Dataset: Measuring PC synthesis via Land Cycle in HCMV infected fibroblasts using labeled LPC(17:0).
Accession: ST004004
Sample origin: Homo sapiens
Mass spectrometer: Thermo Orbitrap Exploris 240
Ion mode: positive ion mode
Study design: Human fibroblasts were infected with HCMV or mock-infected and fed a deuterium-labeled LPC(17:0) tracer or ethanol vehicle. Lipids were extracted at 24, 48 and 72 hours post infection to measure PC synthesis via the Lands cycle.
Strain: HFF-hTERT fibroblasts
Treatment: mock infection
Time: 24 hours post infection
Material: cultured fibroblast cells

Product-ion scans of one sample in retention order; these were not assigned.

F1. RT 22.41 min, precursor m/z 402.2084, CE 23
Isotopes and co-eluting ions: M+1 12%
51.938/1947
89.944/1680
108.893/1854
117.026/1594
138.886/1758
202.078/10000
225.975/1703
318.365/1619

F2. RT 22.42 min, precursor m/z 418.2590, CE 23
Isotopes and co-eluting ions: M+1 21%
130.943/1522
190.171/1486
202.078/10000
209.183/1675
228.961/2937
231.214/1466
314.238/1440
321.876/1494
373.725/1787

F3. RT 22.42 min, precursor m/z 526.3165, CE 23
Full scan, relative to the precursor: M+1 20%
64.095/1757
82.878/1658
179.096/1791
194.107/1534
202.078/10000
225.837/1709
228.959/1903
228.971/2776
337.397/1616
407.163/1593
412.332/1711

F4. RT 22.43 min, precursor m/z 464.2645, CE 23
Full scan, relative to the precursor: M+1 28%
62.968/1958
128.039/2056
202.078/10000
210.250/1730

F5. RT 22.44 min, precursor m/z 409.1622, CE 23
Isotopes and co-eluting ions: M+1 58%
202.077/10000
228.962/2006
318.792/2477
409.161/8193

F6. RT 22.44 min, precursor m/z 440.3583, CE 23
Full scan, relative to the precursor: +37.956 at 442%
177.052/2228
202.078/10000
214.968/2072
255.877/1912
338.219/1737
411.390/2162

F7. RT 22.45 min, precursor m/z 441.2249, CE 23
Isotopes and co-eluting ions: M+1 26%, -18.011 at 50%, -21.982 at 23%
68.916/184
91.018/167
202.078/1196
204.899/192
228.965/373
361.072/184
441.224/10000

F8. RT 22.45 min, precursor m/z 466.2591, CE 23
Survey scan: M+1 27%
54.011/1774
88.978/2025
101.857/1782
186.849/1573
202.077/10000
228.969/2754
340.816/1925
379.162/1711
406.790/2477

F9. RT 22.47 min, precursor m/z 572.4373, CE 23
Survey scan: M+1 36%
103.066/7285
156.038/7715
170.020/6943
204.251/7725
228.967/10000
290.681/7900
313.105/7529
340.751/6714
493.343/7554
553.997/6636

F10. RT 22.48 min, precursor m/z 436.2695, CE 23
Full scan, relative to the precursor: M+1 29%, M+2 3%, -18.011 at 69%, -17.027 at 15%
57.933/9043
86.059/10000
101.989/8398
129.126/9243
292.272/9390

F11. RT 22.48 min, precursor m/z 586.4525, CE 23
62.997/7510
89.060/10000
133.086/8320
151.884/9463
164.834/9004
356.988/9243

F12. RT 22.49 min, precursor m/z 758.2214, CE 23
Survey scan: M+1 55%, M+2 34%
134.164/451
145.835/426
149.045/972
164.920/572
167.056/663
202.089/768
213.822/366
213.908/508
221.085/1617
225.043/754
228.963/489
239.095/2145
281.051/3816
295.104/648
299.061/10000
341.018/1130
355.070/3867
359.028/3574
415.036/4089
429.089/5400
466.543/598
503.108/5454
575.829/453
702.030/392
758.219/754

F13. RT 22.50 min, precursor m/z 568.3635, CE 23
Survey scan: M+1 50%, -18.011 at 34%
127.937/10000
229.777/9614
256.821/9634
276.079/9473
297.764/9595
309.663/9927
341.194/9097

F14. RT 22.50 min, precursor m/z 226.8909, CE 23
106.942/9704
121.870/9012
226.891/10000

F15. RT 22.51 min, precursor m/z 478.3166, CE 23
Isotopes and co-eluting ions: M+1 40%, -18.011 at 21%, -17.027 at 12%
51.955/3545
57.020/2986
64.006/2969
131.136/3657
228.965/10000
334.248/3464
379.289/3074
431.024/3762

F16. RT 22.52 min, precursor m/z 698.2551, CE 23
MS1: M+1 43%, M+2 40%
89.040/4617
164.920/7119
228.960/10000
228.974/8950
239.094/6328
429.299/4990
570.898/5513

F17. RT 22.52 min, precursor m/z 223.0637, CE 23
59.046/2162
69.041/2094
121.854/2637
136.152/2415
223.063/10000

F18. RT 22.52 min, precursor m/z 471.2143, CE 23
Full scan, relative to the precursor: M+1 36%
71.028/1083
117.088/1154
183.109/1075
201.072/1351
223.921/1110
228.964/1428
274.163/1232
312.189/1201
387.775/1089
394.749/1205
422.459/1238
471.213/10000

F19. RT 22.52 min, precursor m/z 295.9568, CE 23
83.029/6538
168.024/5566
202.089/10000
260.712/5562

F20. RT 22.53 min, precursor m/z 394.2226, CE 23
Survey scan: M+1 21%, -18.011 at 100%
66.882/5034
79.031/4731
88.978/6631
92.907/5923
155.022/4453
190.204/5181
202.089/10000
228.971/7617

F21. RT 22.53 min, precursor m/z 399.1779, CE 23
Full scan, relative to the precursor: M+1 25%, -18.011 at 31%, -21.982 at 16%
75.052/131
75.952/117
88.008/115
90.977/156
105.119/123
116.107/247
207.954/173
212.217/133
228.962/165
275.910/128
292.249/124
399.178/10000

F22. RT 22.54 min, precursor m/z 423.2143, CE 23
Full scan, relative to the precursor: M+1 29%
57.087/361
201.070/555
201.223/374
228.963/489
299.838/363
363.790/969
423.214/10000

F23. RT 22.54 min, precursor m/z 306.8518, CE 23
72.056/968
102.032/859
164.920/10000
202.089/1376
211.777/938
214.238/1039
228.965/2214
269.325/1064
306.851/9238

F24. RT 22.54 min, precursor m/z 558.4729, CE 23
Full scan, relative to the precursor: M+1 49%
78.953/10000
211.241/9453
228.966/9624
335.798/8013

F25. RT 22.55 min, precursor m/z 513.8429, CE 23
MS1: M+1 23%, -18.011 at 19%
83.209/5620
125.741/6016
212.398/6372
225.763/6113
228.972/10000
319.593/5981

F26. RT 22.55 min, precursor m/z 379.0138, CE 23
51.028/4658
88.978/6177
184.206/5054
202.089/10000
228.967/5771
256.091/5015
290.788/4524
296.023/4924
308.311/4473

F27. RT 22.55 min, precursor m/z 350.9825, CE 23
53.942/8193
59.040/10000
77.900/8911
84.052/9092
89.097/8984
100.899/8901

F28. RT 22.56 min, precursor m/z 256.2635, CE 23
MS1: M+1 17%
228.964/55
256.263/10000

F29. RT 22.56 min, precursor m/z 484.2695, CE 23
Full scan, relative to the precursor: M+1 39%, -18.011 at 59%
155.185/2620
164.921/2659
206.086/2360
228.963/3560
251.315/2404
453.914/2546
472.963/2815
484.276/10000

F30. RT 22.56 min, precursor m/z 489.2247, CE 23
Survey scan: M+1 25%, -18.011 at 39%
81.047/356
82.989/383
195.224/360
202.066/694
228.970/453
272.932/358
274.144/349
371.212/378
429.057/429
489.226/10000

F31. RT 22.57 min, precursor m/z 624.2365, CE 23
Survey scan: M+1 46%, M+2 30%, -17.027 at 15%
87.982/8257
210.262/8403
228.966/10000
302.191/9312
324.041/8008
548.829/8623
558.820/8657
621.104/8892

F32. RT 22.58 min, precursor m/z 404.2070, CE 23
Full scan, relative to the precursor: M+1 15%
58.947/6299
228.967/10000
270.224/5679
317.831/6104
386.008/5933

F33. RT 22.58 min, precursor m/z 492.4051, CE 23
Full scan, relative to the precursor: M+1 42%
57.070/4824
202.089/10000
366.854/4895
481.743/5132

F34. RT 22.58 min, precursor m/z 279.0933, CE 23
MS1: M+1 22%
50.525/473
58.598/541
78.764/598
141.168/495
259.139/566
279.093/10000

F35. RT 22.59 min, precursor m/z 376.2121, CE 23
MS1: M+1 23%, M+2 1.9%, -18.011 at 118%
53.979/4902
76.977/6304
228.972/10000
248.781/5552
376.211/6699

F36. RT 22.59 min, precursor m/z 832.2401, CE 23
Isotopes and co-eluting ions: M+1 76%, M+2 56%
182.874/710
202.089/1050
213.094/659
221.085/1313
239.095/947
262.112/558
281.051/1052
299.062/2588
355.070/10000
415.037/1903
429.089/1218
527.873/596

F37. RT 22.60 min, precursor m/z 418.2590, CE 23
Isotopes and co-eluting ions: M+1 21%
58.956/5063
67.430/5166
121.609/5625
193.501/6172
228.962/10000
391.986/5220

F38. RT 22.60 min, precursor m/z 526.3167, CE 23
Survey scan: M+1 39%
57.051/1759
85.055/1843
148.064/1899
203.085/10000
228.967/2419
302.156/2208
361.208/1891
409.780/1937

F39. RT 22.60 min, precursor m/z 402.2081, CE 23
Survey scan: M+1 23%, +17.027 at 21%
50.035/8647
53.948/7676
65.985/9424
69.953/8423
79.105/8193
87.110/8472
115.127/8442
228.964/10000
233.957/8892
270.118/8560

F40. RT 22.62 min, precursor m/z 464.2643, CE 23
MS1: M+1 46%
179.926/4292
198.784/4653
221.049/4678
228.968/10000
265.961/5063
290.128/4524
424.771/4536
433.871/4709
